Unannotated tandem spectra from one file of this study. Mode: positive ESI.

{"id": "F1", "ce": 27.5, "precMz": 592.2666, "msms": [[592.266, 100], [446.210, 16], [445.199, 48], [256.159, 12], [73.024, 10]]}

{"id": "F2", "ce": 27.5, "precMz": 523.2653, "msms": [[161.107, 16], [144.081, 100], [117.070, 2]]}

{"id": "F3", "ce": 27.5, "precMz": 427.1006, "msms": [[427.099, 78], [381.449, 66], [344.652, 65], [163.110, 66], [161.096, 80], [109.065, 63], [107.050, 90], [81.034, 60], [70.066, 100], [56.992, 56]]}

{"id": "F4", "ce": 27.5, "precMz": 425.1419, "msms": [[425.142, 100], [311.098, 1], [295.115, 1], [293.098, 2], [107.049, 1], [104.034, 1], [101.009, 1], [91.055, 2], [81.034, 1]]}

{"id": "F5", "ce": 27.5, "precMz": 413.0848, "msms": [[413.083, 100], [306.342, 18], [190.071, 16], [130.856, 17]]}

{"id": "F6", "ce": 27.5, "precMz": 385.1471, "msms": [[385.147, 100], [240.100, 1], [223.096, 2], [205.122, 1], [205.086, 1], [199.087, 1], [193.049, 1], [167.071, 1], [166.087, 1], [163.076, 1], [163.061, 1], [163.039, 1], [160.076, 1], [147.044, 1], [145.065, 1], [145.050, 1], [137.060, 1], [127.039, 1], [125.842, 1], [97.029, 1], [85.029, 2], [73.029, 1], [70.066, 1], [69.034, 1], [61.029, 1]]}

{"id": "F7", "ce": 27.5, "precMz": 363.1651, "msms": [[363.161, 86], [283.912, 40], [183.103, 53], [167.071, 50], [166.033, 36], [165.091, 90], [141.055, 100], [123.044, 52], [119.086, 62], [114.993, 37], [93.071, 63], [79.055, 43], [71.013, 45], [71.010, 67]]}

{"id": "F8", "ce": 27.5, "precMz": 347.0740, "msms": [[347.074, 100], [325.256, 5], [227.040, 4], [161.029, 4], [97.029, 5], [85.029, 13], [73.029, 4], [58.946, 4], [53.023, 4]]}

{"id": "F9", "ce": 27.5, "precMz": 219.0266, "msms": [[136.628, 21], [69.405, 100], [69.401, 85], [68.929, 24], [64.342, 25], [61.482, 23], [57.490, 22]]}

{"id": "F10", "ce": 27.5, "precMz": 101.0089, "msms": [[101.009, 100], [84.012, 4], [83.015, 20], [82.998, 15], [68.026, 3], [66.057, 3], [59.999, 4], [59.992, 3]]}

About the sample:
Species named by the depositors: Nyssa sinensis
Mass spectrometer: Q Exactive
Dataset: Reference metabolome of Nyssa sinensis, several tissues, redundant spectra removed
